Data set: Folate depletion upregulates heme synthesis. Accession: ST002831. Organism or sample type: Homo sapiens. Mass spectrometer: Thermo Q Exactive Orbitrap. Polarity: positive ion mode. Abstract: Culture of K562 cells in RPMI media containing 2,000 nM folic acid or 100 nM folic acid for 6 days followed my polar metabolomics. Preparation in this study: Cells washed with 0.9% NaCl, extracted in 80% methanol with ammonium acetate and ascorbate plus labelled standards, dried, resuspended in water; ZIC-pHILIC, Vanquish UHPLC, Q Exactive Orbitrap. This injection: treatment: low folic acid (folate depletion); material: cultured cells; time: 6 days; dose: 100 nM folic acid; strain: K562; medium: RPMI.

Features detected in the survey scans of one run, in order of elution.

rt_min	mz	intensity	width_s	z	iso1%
13.56	250.051	1.5e5	20	-	-
13.56	261.121	1.5e5	31	-	-
13.56	212.056	1.1e5	15	-	-
13.60	659.980	6.3e5	33	-	-
13.60	659.671	5.8e5	37	-	-
13.60	138.068	4.5e5	33	-	-
13.60	779.519	4.3e5	46	-	-
13.60	366.041	3.5e5	17	-	-
13.60	779.975	1.8e5	15	-	-
13.60	857.170	1.5e5	22	-	-
13.60	137.028	1.3e5	11	-	-
13.60	215.103	1.3e5	31	-	-
13.60	388.023	1.3e5	17	-	-
13.60	316.188	1.2e5	81	-	-
13.63	779.428	4.4e5	33	-	-
13.63	660.057	3.6e5	41	-	-
13.63	137.078	2.6e5	26	-	-
13.63	857.470	1.6e5	39	-	-
13.67	137.066	4.0e5	15	-	-
13.67	952.632	1.5e5	11	-	-
13.67	89.107	1.4e5	120	-	-
13.70	612.909	2.9e5	11	-	-
13.70	137.114	1.1e5	20	-	-
13.85	129.139	1.0e6	92	-	-
13.89	144.982	1.7e5	221	-	-
13.89	991.248	1.1e5	9	-	-
13.96	155.127	5.8e5	20	-	-
13.96	317.062	4.2e5	15	-	-
13.96	137.104	3.4e5	20	-	-
13.96	84.081	2.4e5	20	-	-
13.96	129.102	2.2e5	20	-	-
13.96	191.077	1.9e5	20	-	-
13.96	933.001	1.4e5	7	-	-
14.00	169.095	2.2e5	22	-	-
14.03	129.066	9.3e4	18	-	-
14.07	612.552	1.3e5	13	-	-
14.11	779.884	1.1e5	9	-	-
14.11	715.060	9.9e4	11	-	-
14.22	175.072	9.6e4	28	-	-
14.36	186.944	1.4e5	31	-	-
14.36	202.922	1.2e5	55	-	-
14.43	116.071	7.4e5	11	-	-
14.43	175.110	6.5e5	26	-	-
14.43	175.107	2.8e5	28	-	-
14.43	175.059	2.0e5	7	-	-
14.47	218.186	4.8e5	76	-	-
14.47	70.065	4.0e5	11	-	-
14.47	245.113	1.6e5	20	-	-
14.47	659.748	1.3e5	11	-	-
14.47	253.096	1.3e5	33	-	-
14.51	175.147	1.6e5	20	-	-
14.51	254.092	1.5e5	26	-	-
14.51	241.065	1.5e5	24	-	-
14.54	175.127	9.4e5	17	-	-
14.54	175.181	3.1e5	22	-	-
14.54	161.096	2.2e5	548	-	-
14.54	238.115	2.0e5	26	-	-
14.54	350.234	1.5e5	15	-	-
14.54	175.105	1.5e5	15	-	-
14.54	175.098	1.2e5	11	-	-
14.54	621.318	1.2e5	9	-	-
14.54	150.113	1.2e5	282	-	-
14.54	213.066	1.2e5	22	-	-
14.54	420.332	1.1e5	85	-	-
14.54	252.997	9.9e4	151	-	-
14.58	175.111	1.2e6	17	-	-
14.58	371.212	5.2e5	13	-	-
14.58	157.109	3.5e5	24	-	-
14.58	219.109	2.4e5	22	-	-
14.58	114.103	1.9e5	22	-	-
14.58	219.070	1.1e5	15	-	-
14.58	305.134	9.3e4	30	-	-
14.61	130.098	1.3e6	26	-	-
14.61	197.101	1.3e6	24	-	-
14.61	116.071	1.1e6	17	-	-
14.61	349.231	1.0e6	15	-	-
14.61	393.194	1.9e5	17	-	-
14.61	179.091	1.8e5	24	-	-
14.61	234.185	1.4e5	441	-	-
14.61	235.048	1.3e5	15	-	-
14.61	195.102	1.1e5	190	-	-
14.65	386.207	1.0e6	20	1	13
14.65	219.083	6.6e5	24	-	-
14.65	175.142	9.7e4	13	-	-
14.65	203.184	9.7e4	166	-	-
14.69	659.749	2.4e5	11	-	-
14.69	184.124	1.6e5	22	-	-
14.69	175.136	1.4e5	24	-	-
14.69	177.119	1.1e5	30	-	-
14.69	237.081	9.2e4	28	-	-
14.72	175.127	9.3e5	15	-	-
14.72	88.076	1.1e5	424	-	-
14.80	252.163	3.2e5	22	2	23
14.80	169.134	9.6e4	336	-	-
14.83	175.132	1.2e5	9	-	-
14.87	175.112	3.8e5	15	-	-
14.94	172.133	3.2e5	537	-	-
14.94	714.560	1.4e5	31	-	-
14.98	175.113	2.7e5	17	-	-
15.12	175.113	1.3e5	13	-	-
15.42	74.097	6.3e5	20	-	-
15.49	156.077	1.1e5	160	-	-
15.67	163.072	1.1e5	201	-	-
16.18	162.929	1.2e5	251	-	-
16.40	147.077	2.8e5	39	1	8
16.58	164.067	1.2e5	230	-	-
16.69	119.082	1.2e5	26	-	-
16.80	129.139	9.0e5	44	-	-
17.20	104.071	2.4e5	61	-	-
17.28	119.086	1.1e5	55	-	-
17.38	374.904	1.4e5	201	-	-
17.42	147.077	4.6e5	35	-	-
17.60	129.139	8.6e5	35	-	-
17.82	274.944	9.2e4	158	-	-
17.89	128.954	6.6e5	197	-	-
17.89	233.968	1.1e5	144	-	-
18.00	159.169	3.8e5	85	-	-
18.08	141.139	1.3e5	96	-	-
18.08	119.086	1.2e5	39	-	-
18.19	129.139	8.1e5	11	-	-
18.33	135.077	2.6e5	28	-	-
18.33	89.107	2.4e5	90	-	-
18.37	143.040	3.7e5	186	-	-
18.37	105.066	1.3e5	28	-	-
18.37	120.024	1.2e5	149	-	-
18.48	102.013	1.5e5	179	-	-
18.51	129.139	8.2e5	13	-	-
18.55	75.055	2.9e5	31	-	-
18.55	296.926	1.7e5	116	-	-
18.59	218.949	1.1e5	55	-	-
18.66	250.051	1.7e5	18	-	-
18.81	261.121	1.1e5	52	-	-
18.84	234.077	8.5e5	52	-	-
18.84	128.914	3.1e5	11	-	-
18.84	144.928	1.2e5	24	-	-
18.84	84.081	9.6e4	11	-	-
18.88	212.033	5.8e5	41	-	-
18.88	316.188	5.7e5	50	-	-
18.88	286.928	1.8e5	37	-	-
18.88	378.879	1.5e5	9	-	-
18.88	119.086	1.3e5	19	-	-
18.88	378.905	1.2e5	6	-	-
18.88	358.881	1.1e5	15	-	-
18.91	128.992	5.0e5	11	-	-
18.91	186.944	2.3e5	43	-	-
18.91	268.893	2.1e5	37	-	-
18.91	128.942	2.0e5	9	-	-
18.91	357.909	1.4e5	11	-	-
18.91	484.896	1.3e5	11	-	-
18.95	659.778	2.9e5	24	1	62
18.95	418.872	1.1e5	15	-	-
18.95	136.022	1.0e5	28	-	-
18.95	414.850	9.8e4	13	-	-
18.99	128.948	1.4e6	15	-	-
18.99	742.758	1.2e6	17	-	-
18.99	519.840	1.1e6	19	-	-
18.99	760.793	1.1e6	15	-	-
18.99	413.860	9.9e5	19	-	-
18.99	738.812	8.7e5	17	-	-
18.99	548.866	7.9e5	21	-	-
18.99	497.856	7.1e5	21	-	-
18.99	634.820	7.0e5	17	-	-
18.99	707.811	6.5e5	15	-	-
18.99	928.759	6.1e5	17	-	-
18.99	656.803	6.1e5	15	-	-
18.99	667.794	6.1e5	17	-	-
18.99	711.757	5.6e5	17	-	-
18.99	234.905	5.5e5	26	-	-
18.99	128.946	5.4e5	21	-	-
18.99	274.895	5.0e5	24	-	-
18.99	709.784	4.2e5	17	-	-
18.99	643.839	4.0e5	17	-	-
18.99	866.760	3.9e5	17	-	-
18.99	398.885	3.9e5	19	-	-
18.99	954.684	3.5e5	19	-	-
18.99	837.725	3.4e5	15	-	-
18.99	731.752	3.2e5	19	-	-
18.99	274.924	3.1e5	9	-	-
18.99	815.748	3.1e5	15	-	-
18.99	128.945	2.7e5	13	-	-
18.99	128.937	2.5e5	15	-	-
18.99	467.343	1.8e5	13	-	-
18.99	226.937	1.6e5	37	-	-
18.99	317.916	1.6e5	19	-	-
18.99	968.775	1.6e5	19	-	-
18.99	635.322	1.5e5	9	-	-
18.99	593.331	1.5e5	17	-	-
18.99	976.666	1.4e5	11	-	-
18.99	610.865	1.4e5	11	-	-
18.99	73.196	1.3e5	19	-	-
19.02	420.867	1.5e6	19	-	-
19.02	354.895	1.4e6	19	-	-
19.02	128.949	1.3e6	17	-	-
19.02	804.759	1.3e6	19	-	-
19.02	499.829	1.2e6	17	1	15
19.02	466.856	1.2e6	15	-	-
19.02	561.829	1.0e6	17	-	-
19.02	539.848	9.1e5	17	-	-
19.02	550.838	8.7e5	19	-	-
19.02	632.847	8.6e5	19	-	-
